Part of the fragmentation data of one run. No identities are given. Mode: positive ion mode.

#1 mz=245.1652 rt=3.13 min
TOP (> 70 %): 227.1274; 163.1105; 139.1110; 121.1009. HIGH (30–70 %): 209.1196; 191.1053; 183.1365; 181.1203; 145.1028; 135.1160; 125.0614; 109.1012; 91.0539. MID (10–30 %): 207.1408; 207.0979; 198.1891; 185.1154; 155.1108; 149.0942; 140.1157; 131.0819; 95.0847.

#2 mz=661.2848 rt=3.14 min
TOP (> 70 %): 181.0501. HIGH (30–70 %): 343.1034; 319.1160; 301.1074; 182.0538. MID (10–30 %): 415.1886; 404.1408; 403.1376; 365.1335; 363.1696; 344.1119; 325.0943; 320.1458; 315.1121; 302.1105; 297.1083; 199.0608; 178.0550; 177.0526; 151.0388; 140.0479; 137.0577.

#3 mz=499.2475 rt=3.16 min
TOP (> 70 %): 337.1033. HIGH (30–70 %): 497.2725; 496.1851; 467.2858; 335.1969; 271.1306; 271.0948; 239.0556; 225.1428; 210.1302; 197.1155; 181.0481; 147.0440. MID (10–30 %): 394.6664; 283.1561; 267.1528; 250.0582; 249.0563; 227.0645; 201.0569; 159.0270; 153.0469.

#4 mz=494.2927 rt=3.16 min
TOP (> 70 %): 315.1569; 297.1487; 107.0497. HIGH (30–70 %): 133.0654. MID (10–30 %): 492.2115; 317.1789; 316.1584; 298.1496; 283.1546; 279.1360; 191.1095; 177.0895; 167.0689; 149.0612; 105.0665. LOW (≤ 10 %): 354.0741; 299.1550; 299.1209; 275.1195; 214.1350; 201.0625; 181.0515.

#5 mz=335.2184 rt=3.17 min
TOP (> 70 %): 150.0604; 149.0582. HIGH (30–70 %): 333.1903; 333.1592; 290.1457; 193.0473; 173.1389; 106.0375; 105.0340. MID (10–30 %): 333.1130; 303.1574; 287.1092; 285.0991; 252.0933; 237.0783; 211.2643; 161.0486; 143.9766; 129.0683; 116.0537; 114.1065; 110.0736.

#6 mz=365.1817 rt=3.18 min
TOP (> 70 %): 137.0593. HIGH (30–70 %): 363.1786; 295.1360; 163.0741; 128.0584; 122.0375. MID (10–30 %): 363.1346; 350.0786; 345.1499; 319.1944; 242.0528; 239.1508; 189.0490; 185.1087; 174.0951; 173.0495; 155.0679; 149.0980; 147.0802; 133.0651; 105.0681; 94.0402.

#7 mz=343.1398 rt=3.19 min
TOP (> 70 %): 181.0496. HIGH (30–70 %): 325.0920; 163.0752; 105.0325. MID (10–30 %): 326.0976; 199.0615; 182.0533; 164.0796; 140.0474; 137.0588. LOW (≤ 10 %): 329.1946; 327.1563; 311.1802; 309.1740; 295.1353; 183.0586; 155.1075; 151.0777; 133.0645; 122.0350; 106.0377; 97.0247.

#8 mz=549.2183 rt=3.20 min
TOP (> 70 %): 337.1040. MID (10–30 %): 546.1491; 365.1379; 339.1161; 338.1089; 337.1573; 233.0788; 181.0466. LOW (≤ 10 %): 547.1559; 546.6495; 498.9950; 382.1243; 352.2169; 345.1189; 319.1055; 306.1382; 236.0036; 215.1427; 201.0652; 183.0532; 135.0748; 105.0312.

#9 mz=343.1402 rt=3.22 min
TOP (> 70 %): 181.0495; 163.0755. HIGH (30–70 %): 325.0909; 283.0263; 105.0329. MID (10–30 %): 307.1562; 305.1740; 285.0245; 265.0141; 238.0595; 230.0650; 220.9857; 211.0937; 199.0610; 182.0542; 164.0799; 149.0582. LOW (≤ 10 %): 191.1019; 150.9853; 150.0624; 125.0178; 106.0357.

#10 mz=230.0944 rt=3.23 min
TOP (> 70 %): 149.0596. HIGH (30–70 %): 211.0960; 105.0328. MID (10–30 %): 150.0626. LOW (≤ 10 %): 228.2313; 228.1051; 220.0829; 212.0986; 211.1328; 207.0537; 197.0102; 193.1207; 187.0287; 186.0891; 186.0674; 163.0271; 143.0739; 133.9840; 129.0706; 106.0349; 100.9900; 96.0909.

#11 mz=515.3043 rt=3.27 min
TOP (> 70 %): 191.1428. MID (10–30 %): 209.1550; 192.1441; 137.0967; 133.1012; 127.0387. LOW (≤ 10 %): 513.2111; 497.2362; 313.0898; 307.1042; 305.1377; 289.0854; 271.0775; 210.1542; 163.0584; 151.0389; 149.1337; 145.0487; 135.0787; 134.1065; 121.1022; 107.0853.

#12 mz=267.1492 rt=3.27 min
TOP (> 70 %): 265.1389. HIGH (30–70 %): 249.1486; 245.0461; 233.1512; 231.1368; 144.0529. MID (10–30 %): 243.0993; 231.1026; 213.1351; 201.0793; 195.1746; 189.0971; 179.1150; 173.0892; 169.1258; 167.1048; 129.0208; 121.0606; 116.9593; 109.0954; 109.0268; 99.0440.

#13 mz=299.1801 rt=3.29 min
TOP (> 70 %): 265.1437. HIGH (30–70 %): 297.1680; 283.1989; 283.1533; 282.1730; 274.2923; 266.1503; 265.1823; 264.1668; 257.2488; 254.2444; 247.1364; 243.1729; 223.1337; 205.1207; 189.0905; 184.1038; 181.0842; 166.0861; 161.0942; 113.9621; 111.0436.

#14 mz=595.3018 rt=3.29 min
TOP (> 70 %): 313.0930; 265.1431; 151.0390. HIGH (30–70 %): 283.1530. MID (10–30 %): 530.3160; 498.7154; 367.2124; 366.1372; 340.1801; 337.1013; 321.1746; 317.1941; 295.0907; 291.0855; 266.1521; 251.1604; 247.1303; 175.0776; 161.0970; 142.0768; 141.0526; 105.0693.

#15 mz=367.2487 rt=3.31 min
TOP (> 70 %): 365.1355. HIGH (30–70 %): 365.1930; 251.1243. MID (10–30 %): 331.1865; 309.1668; 291.1549. LOW (≤ 10 %): 349.2003; 326.6792; 310.1670; 293.1301; 278.1417; 252.1301; 234.1176; 233.1143; 232.1072; 209.1150; 201.1019; 183.0998; 163.0789; 139.1089; 137.1275; 123.0763.

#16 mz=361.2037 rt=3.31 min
TOP (> 70 %): 163.0757. HIGH (30–70 %): 105.0327. MID (10–30 %): 327.2187; 317.1357; 309.2061; 285.1133; 181.0829; 167.0698; 165.0840; 164.0789. LOW (≤ 10 %): 331.1575; 325.1946; 284.0952; 281.0839; 204.1783; 195.0996; 191.1872; 163.1449; 151.0519; 125.0970; 125.0235; 97.0659.

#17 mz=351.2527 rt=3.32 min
TOP (> 70 %): 349.1996; 349.1586; 333.2050. HIGH (30–70 %): 340.1873; 335.1930; 334.2255; 333.2411; 332.1859; 307.1897; 298.0832; 261.0994; 251.1660; 237.1473; 235.0923; 207.0977; 197.0735; 173.0657; 151.0695; 139.0807; 133.1021; 128.0584; 124.9990.

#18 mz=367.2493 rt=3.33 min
TOP (> 70 %): 365.1370. MID (10–30 %): 365.1956; 309.1648; 251.1253. LOW (≤ 10 %): 359.1235; 356.1607; 349.1993; 349.1682; 321.1366; 293.1388; 291.1617; 291.0981; 289.2015; 265.1421; 251.0853; 223.0914; 219.1211; 211.1342; 208.1087; 165.0883; 147.0825; 121.0256.

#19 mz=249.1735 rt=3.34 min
TOP (> 70 %): 225.0615; 211.1341. HIGH (30–70 %): 240.1355; 233.1806; 231.1509; 205.0854; 191.0716; 190.0589; 187.1129; 184.0767; 178.0946; 168.9939; 166.0526; 163.1118; 159.0769; 150.9632; 149.0736; 141.9298; 137.0576; 121.0321; 111.0414; 99.0800.

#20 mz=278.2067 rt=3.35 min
TOP (> 70 %): 232.1696; 225.0904; 211.0757. HIGH (30–70 %): 242.1887; 199.0712; 194.0706; 115.0513. MID (10–30 %): 238.0984; 237.0900; 233.1737; 228.1050; 226.0811; 224.0783; 223.0776; 195.0746; 173.0630; 166.0808; 160.9960; 158.1055; 107.0470; 105.0333; 94.0747.

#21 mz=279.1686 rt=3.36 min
TOP (> 70 %): 237.0901; 211.0761. HIGH (30–70 %): 232.1936; 226.0959; 225.0925; 115.0544; 107.0503. MID (10–30 %): 223.0734; 197.0592; 194.0816; 192.0942; 157.1020; 152.0595; 151.1171; 149.0614; 142.0601; 137.0645; 135.0423; 128.0608; 121.0452; 121.0255; 92.0550.

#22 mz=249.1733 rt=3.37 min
TOP (> 70 %): 105.0305. HIGH (30–70 %): 247.1488; 247.1238; 234.0770; 229.1150; 209.1167; 187.1401; 178.0998; 173.0943; 173.0498; 163.0813; 162.0572; 159.1220; 159.0794; 155.0355; 91.0563. MID (10–30 %): 232.1403; 207.0231; 203.0622; 194.0789; 179.0058; 165.0923.

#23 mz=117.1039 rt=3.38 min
TOP (> 70 %): 89.0608. HIGH (30–70 %): 114.0427; 99.0820; 90.0630.

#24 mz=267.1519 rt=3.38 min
TOP (> 70 %): 265.1416; 221.0808; 210.0879; 166.0612; 165.0910; 152.0823; 151.0749. HIGH (30–70 %): 249.1119; 193.0865; 192.0775; 189.0917; 179.1053; 178.0989; 163.0765. MID (10–30 %): 211.0973; 203.1064; 195.0978; 191.1037; 180.0763; 177.0888; 166.0930; 165.0545.

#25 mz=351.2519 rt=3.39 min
TOP (> 70 %): 307.1438. HIGH (30–70 %): 349.1975; 349.1620; 346.1314; 333.2074; 293.1375; 289.1310; 201.0914; 173.0483; 135.0886; 109.0642; 109.0310. MID (10–30 %): 319.1621; 277.1444; 271.1892; 236.0920; 223.1685; 219.0974; 191.0579; 183.1418; 155.0381; 108.0306.

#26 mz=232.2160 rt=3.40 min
TOP (> 70 %): 171.1374. HIGH (30–70 %): 215.0697. MID (10–30 %): 220.1080; 219.1004; 214.0708; 213.1032; 209.0018; 200.0684; 199.0851; 197.0908; 195.0968; 187.0804; 187.0586; 172.1378; 162.0573; 153.1280; 131.0158; 126.9695; 117.0902; 106.0878; 105.0332. LOW (≤ 10 %): 115.0543.

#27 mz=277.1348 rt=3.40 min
TOP (> 70 %): 267.0504; 262.1426; 240.0678; 223.1359; 139.0361; 125.0991. HIGH (30–70 %): 275.1153; 261.1498; 244.0860; 234.0832; 215.0914; 203.0632; 197.0139; 179.0351; 175.0696; 165.0499; 153.0689; 150.1436; 131.9642; 131.0886; 122.0601; 99.0820.

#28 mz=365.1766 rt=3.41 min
TOP (> 70 %): 345.1877. HIGH (30–70 %): 363.2104; 363.1778; 349.2084; 310.2075; 251.1218; 243.0927; 218.1421; 207.1034; 201.1086; 183.0967; 105.0706. MID (10–30 %): 349.1625; 329.1748; 277.0981; 268.1178; 217.1448; 195.9781; 170.1019; 168.1009; 145.0625; 126.0995.

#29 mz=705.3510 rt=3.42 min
TOP (> 70 %): 181.0491. HIGH (30–70 %): 343.1011. MID (10–30 %): 365.1382; 344.1073; 182.0542. LOW (≤ 10 %): 557.1002; 443.0591; 369.1686; 351.2079; 345.1752; 327.1578; 325.0912; 221.1147; 219.0968; 199.0576; 189.0936; 181.0857; 171.0620; 155.0695; 153.0571; 137.0593; 131.0477.

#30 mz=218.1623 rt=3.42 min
TOP (> 70 %): 201.1122. MID (10–30 %): 202.1151; 183.1040; 129.0542; 111.0431. LOW (≤ 10 %): 212.0887; 205.1738; 205.0827; 200.7665; 198.0852; 196.0756; 177.0906; 173.1285; 165.0960; 163.0104; 159.0695; 130.0582; 109.0975; 107.8592; 105.0344; 101.0608; 95.0491.

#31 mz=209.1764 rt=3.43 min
TOP (> 70 %): 165.1265. HIGH (30–70 %): 149.0586. MID (10–30 %): 191.1410; 153.0911; 133.1024; 123.1157; 121.1026; 109.0996; 109.0635; 105.0325; 99.0449; 95.0855. LOW (≤ 10 %): 166.1302; 151.1128; 149.1318; 147.1152; 137.1333; 131.0804; 127.0775; 107.0525; 106.0416; 99.0798.

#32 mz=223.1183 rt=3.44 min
TOP (> 70 %): 207.1358; 105.0713. HIGH (30–70 %): 221.0795; 201.0398; 189.1254; 189.0895; 185.0031; 181.1260; 161.0566; 159.9709; 149.0979; 143.0820; 139.0737; 124.0716; 121.0678; 119.0868; 109.0282; 108.9936; 107.0821; 105.0326; 99.0049; 91.0525.

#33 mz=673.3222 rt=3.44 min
TOP (> 70 %): 151.0391. HIGH (30–70 %): 313.0915; 181.0500. MID (10–30 %): 343.0995; 314.0926; 169.0481. LOW (≤ 10 %): 435.1729; 345.1690; 344.1046; 331.1502; 327.1578; 295.1329; 295.0794; 277.0696; 182.0514; 163.0760; 153.0542; 152.0423; 151.0730; 140.0495; 137.0608; 125.0581.

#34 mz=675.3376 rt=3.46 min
TOP (> 70 %): 313.0927; 151.0391. MID (10–30 %): 327.1598; 314.0954; 169.0493; 152.0425. LOW (≤ 10 %): 435.1648; 369.1674; 365.1359; 345.1706; 343.0994; 337.1034; 335.1823; 328.1644; 315.0987; 295.1303; 295.0799; 277.0684; 181.0495; 177.0905; 163.0749; 137.0596.

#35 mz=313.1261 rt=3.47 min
TOP (> 70 %): 149.0592. MID (10–30 %): 150.0650; 105.0319. LOW (≤ 10 %): 313.1222; 300.2806; 295.1589; 294.1862; 293.2121; 279.1388; 266.1859; 225.0944; 221.1003; 165.0898; 155.1044; 151.0356; 133.0674; 123.0829; 121.0693; 113.0935; 99.0464; 95.0879; 91.0507.

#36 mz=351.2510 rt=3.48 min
TOP (> 70 %): 349.1981. HIGH (30–70 %): 349.1628; 334.2086; 333.2103; 331.1831; 315.1868; 235.1243; 206.9606; 205.1198; 161.1324. MID (10–30 %): 291.1220; 237.1475; 233.1566; 231.1089; 221.1520; 173.1364; 162.1030; 155.0853; 139.1113; 105.0368; 99.0782; 91.0556.

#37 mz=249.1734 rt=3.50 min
TOP (> 70 %): 231.1359; 227.0824. HIGH (30–70 %): 231.1107; 229.0726; 213.1197; 211.0606; 201.1329; 201.0737; 191.1020; 185.0816; 174.0584; 173.9587; 173.1258; 166.1322; 161.0642; 159.0770; 151.0684; 149.1310; 147.0825; 139.9802; 131.0386; 120.0956.

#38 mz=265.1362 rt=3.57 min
TOP (> 70 %): 205.0862; 173.0597. HIGH (30–70 %): 217.0856; 190.0617. MID (10–30 %): 235.0928; 218.0871; 206.0902; 203.0685; 156.0580; 145.0635; 115.0546. LOW (≤ 10 %): 263.1255; 223.0967; 219.0926; 187.0750; 175.0701; 174.0616; 155.0598; 147.0439; 128.0635; 117.0696; 102.0457.

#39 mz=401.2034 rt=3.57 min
TOP (> 70 %): 383.1481; 217.0844. HIGH (30–70 %): 351.1225; 331.1131; 330.1090; 247.0955; 245.1379; 208.0551; 167.0707. MID (10–30 %): 352.1245; 340.1216; 339.1267; 250.0612; 238.0656; 224.0461; 220.0858; 219.0827; 205.0872; 191.0866; 156.0556; 123.0428; 97.0646.

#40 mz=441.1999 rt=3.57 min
TOP (> 70 %): 439.2242; 439.1857; 438.2515; 233.0763. HIGH (30–70 %): 409.2101; 409.1819; 383.2208; 369.2420; 369.1312; 362.2270; 333.0849; 332.1132; 274.1911; 273.0422; 271.0910; 265.1861; 167.1021; 167.0721; 165.0780; 124.0804; 123.0572; 95.0471.

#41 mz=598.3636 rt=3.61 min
TOP (> 70 %): 184.0728. HIGH (30–70 %): 598.3598; 596.3544; 595.3445; 124.9985. MID (10–30 %): 596.2302; 523.2432; 460.2768; 416.2506; 397.2299; 386.2435; 370.1369; 367.2051; 365.1400; 357.1859; 297.1812; 263.0818; 186.0784; 183.1086; 137.0647; 131.0842; 107.0843.

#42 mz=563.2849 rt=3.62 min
TOP (> 70 %): 337.1049. HIGH (30–70 %): 338.1057. MID (10–30 %): 337.1970; 249.1473; 249.1086. LOW (≤ 10 %): 563.2827; 543.3940; 452.6775; 423.1585; 365.1278; 363.1865; 339.1707; 335.1843; 332.1788; 297.9563; 250.1211; 243.1119; 201.1358; 177.1118; 164.0452; 119.0814; 104.0245.

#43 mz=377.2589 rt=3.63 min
TOP (> 70 %): 359.2075. MID (10–30 %): 375.1731; 360.2170; 342.1975; 341.1923; 265.1511; 245.1378; 217.1442; 199.0944; 163.0713; 125.0613; 107.0472; 105.0726. LOW (≤ 10 %): 285.1350; 279.1307; 199.1247; 170.0709; 162.9494; 151.1124; 134.1084; 127.1152; 124.9946.

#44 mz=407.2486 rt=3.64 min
TOP (> 70 %): 405.2291; 405.1835; 391.2059; 351.2199; 251.1247; 245.1378; 167.0694. HIGH (30–70 %): 370.1062; 350.2013; 339.0882; 331.1576; 328.1074; 298.0797; 297.1503; 274.1013; 267.1220; 263.1434; 257.1756; 252.1311; 236.1350; 223.0825; 145.0042.

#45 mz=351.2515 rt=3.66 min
TOP (> 70 %): 349.1961. HIGH (30–70 %): 349.1593; 209.1227. MID (10–30 %): 349.1010; 335.1917; 331.2446; 320.1827; 278.1021; 271.2044; 264.0893; 263.1321; 253.1373; 233.1596; 225.0796; 188.0853; 181.0494; 168.0907; 163.0714; 157.1122; 141.0290; 131.0774; 119.0912.

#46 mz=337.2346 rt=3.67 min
TOP (> 70 %): 335.1824. HIGH (30–70 %): 318.2326; 301.2103; 301.1013; 289.0800; 258.1427; 236.1198; 235.1737; 230.0733; 207.0972; 184.0283; 183.1367; 173.0919; 155.1026; 151.0929; 145.1025; 139.0785; 134.1061; 125.1004; 120.0805; 115.0685; 99.0425.

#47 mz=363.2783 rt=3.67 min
TOP (> 70 %): 345.2260. MID (10–30 %): 361.1665; 291.1913; 243.0981; 217.1431; 203.1260; 167.0664; 164.0767; 163.0752; 143.1068; 129.0897. LOW (≤ 10 %): 346.2278; 326.2032; 277.1679; 269.1308; 262.1286; 218.1454; 195.0990; 183.1056; 165.0820; 125.0981; 105.0337.

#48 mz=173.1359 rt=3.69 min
TOP (> 70 %): 155.1064. MID (10–30 %): 156.1114; 137.0977; 119.0857; 113.0607; 109.1006; 95.0844. LOW (≤ 10 %): 171.0977; 145.1024; 138.0993; 135.0813; 132.0053; 127.1112; 120.0886; 117.0653; 110.1017; 107.0487; 101.0616; 99.0444; 96.0902; 93.0733; 91.0521.

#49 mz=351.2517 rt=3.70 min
TOP (> 70 %): 349.1962. HIGH (30–70 %): 349.1660. MID (10–30 %): 349.2379; 335.0652; 333.2071; 315.1802; 299.2235; 291.1384; 260.1201; 243.1301; 242.1329; 241.1655; 227.0911; 223.1654; 221.1178; 214.1055; 184.0739; 177.0877; 139.0759; 119.0823; 109.0974; 105.0701.

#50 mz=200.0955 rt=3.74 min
TOP (> 70 %): 155.0151. HIGH (30–70 %): 91.0556. MID (10–30 %): 198.1161; 190.0755; 179.0486; 169.0897; 165.0935; 156.0217; 135.1196; 129.0516; 125.0947; 123.1279; 123.0573; 120.0892; 101.0850; 93.0731. LOW (≤ 10 %): 198.1441; 181.1217; 145.1001; 135.0818; 107.0884; 92.0590.

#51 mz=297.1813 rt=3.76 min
TOP (> 70 %): 279.1385; 237.0915; 209.1149. MID (10–30 %): 295.1498; 238.0963; 223.0745; 219.0832; 213.0902; 211.0741; 210.1165; 199.0745; 191.1038; 190.0780; 182.0674; 181.0660; 165.0739; 153.0681; 131.0450; 127.1085; 125.0556; 103.0554; 99.0808.

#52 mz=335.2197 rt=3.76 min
TOP (> 70 %): 165.0883; 150.0639. HIGH (30–70 %): 333.2232; 333.1699; 320.6631; 298.1794; 229.1394; 226.1666; 215.1428; 215.1019; 193.1275; 192.0900; 189.1224; 162.0245; 141.0880; 133.0950; 129.0684; 125.0945; 120.0826; 106.0376; 105.0734; 105.0315.

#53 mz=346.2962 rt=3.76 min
TOP (> 70 %): 311.2224; 211.1700. HIGH (30–70 %): 293.2121. MID (10–30 %): 312.2249; 275.1992; 257.1931; 227.1590; 193.1588; 164.0821; 163.0759; 127.1128; 123.0795; 111.0813. LOW (≤ 10 %): 294.2101; 233.1939; 212.1739; 207.1417; 184.0904; 183.1367; 153.0887; 129.0674; 119.0845.

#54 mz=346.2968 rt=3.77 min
TOP (> 70 %): 311.2210. HIGH (30–70 %): 293.2102; 211.1697. MID (10–30 %): 312.2245; 294.2177; 275.1971; 212.1695; 164.0774; 155.1039; 105.0678. LOW (≤ 10 %): 313.2338; 310.2417; 283.1040; 207.1393; 193.1616; 185.1167; 169.1200; 165.1265; 163.0750; 149.0954; 127.1106; 105.0337.

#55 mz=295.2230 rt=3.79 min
TOP (> 70 %): 209.1177. MID (10–30 %): 293.1690; 277.1787; 259.1696; 210.1211; 197.1181; 183.1361; 155.1063; 125.0583. LOW (≤ 10 %): 293.1353; 207.1005; 193.1534; 191.1081; 181.1249; 179.1094; 177.0191; 174.1003; 165.1283; 163.1100; 156.1074; 127.1111; 123.0808.

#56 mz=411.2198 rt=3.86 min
TOP (> 70 %): 217.0833. HIGH (30–70 %): 409.2183; 373.2207; 218.0830. MID (10–30 %): 409.2462; 379.2109; 377.2379; 374.2191; 331.1176; 244.1140; 243.1633; 232.0854; 205.1224; 201.1751; 185.1211; 173.0630; 165.0872; 153.0901; 135.1048; 119.0867; 99.0483; 91.0582.

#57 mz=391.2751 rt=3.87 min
TOP (> 70 %): 373.2218. MID (10–30 %): 374.2246; 355.2127; 231.1232; 227.1279; 217.1421; 213.1117; 157.0865. LOW (≤ 10 %): 389.1925; 375.2293; 373.2743; 356.2139; 299.1873; 262.1176; 245.1390; 232.1273; 218.1489; 203.1267; 171.1005; 158.0870; 129.0877; 125.0959.

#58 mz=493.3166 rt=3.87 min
TOP (> 70 %): 475.2537. HIGH (30–70 %): 491.2621; 227.1280. MID (10–30 %): 490.2307; 477.2431; 476.2542; 473.2357; 459.2613; 457.2909; 457.2409; 429.2393; 429.1739; 343.6833; 314.2722; 305.1591; 267.1550; 246.1403; 245.1368; 241.1455; 231.1237; 228.1312; 207.1348.

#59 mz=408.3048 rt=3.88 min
TOP (> 70 %): 373.2231. HIGH (30–70 %): 355.2083. MID (10–30 %): 406.1791; 374.2268; 371.2887; 365.1883; 356.2075; 318.1683; 268.1398; 257.0447; 245.1387; 231.1194; 227.1354; 209.1217; 203.1278; 117.0689; 107.0862. LOW (≤ 10 %): 358.0992; 289.7764; 183.1066; 161.1322; 125.0968.

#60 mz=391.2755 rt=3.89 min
TOP (> 70 %): 373.2212. HIGH (30–70 %): 245.1393. MID (10–30 %): 389.1951; 375.1760; 374.2215; 356.2092; 355.2085; 227.1292; 217.1394; 203.1247; 143.1095; 129.0920; 125.0953. LOW (≤ 10 %): 335.1529; 298.1907; 270.1296; 217.0964; 198.1879; 185.0518; 157.0910; 151.1142; 107.0492.

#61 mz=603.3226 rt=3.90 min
TOP (> 70 %): 365.1372. MID (10–30 %): 366.1407; 261.1099. LOW (≤ 10 %): 477.2965; 445.3133; 431.9062; 379.1220; 369.7161; 367.1720; 365.1929; 267.1870; 259.0909; 258.2000; 254.1587; 235.1339; 194.0956; 171.1200; 152.0842; 141.1139; 123.0782; 112.0809; 103.0574.

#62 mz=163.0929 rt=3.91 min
TOP (> 70 %): 105.0333. MID (10–30 %): 106.0367. LOW (≤ 10 %): 161.1400; 147.0457; 145.0594; 143.0692; 139.9803; 138.9823; 137.0577; 132.0534; 131.0522; 128.9871; 128.0584; 127.0906; 123.0838; 123.0529; 122.0778; 122.0317; 120.0783; 105.0694; 104.0265.

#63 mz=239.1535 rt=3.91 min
TOP (> 70 %): 163.0754; 105.0328. MID (10–30 %): 164.0779. LOW (≤ 10 %): 237.2137; 237.1192; 218.0945; 217.0718; 215.0903; 213.0569; 210.0668; 198.0210; 195.1392; 195.0692; 185.0844; 162.8303; 156.0822; 133.0973; 123.0793; 122.0602; 106.0378; 99.0880; 91.0507.

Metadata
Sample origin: Homo sapiens
Instrument: maXis
Run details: material: skin swab
Title: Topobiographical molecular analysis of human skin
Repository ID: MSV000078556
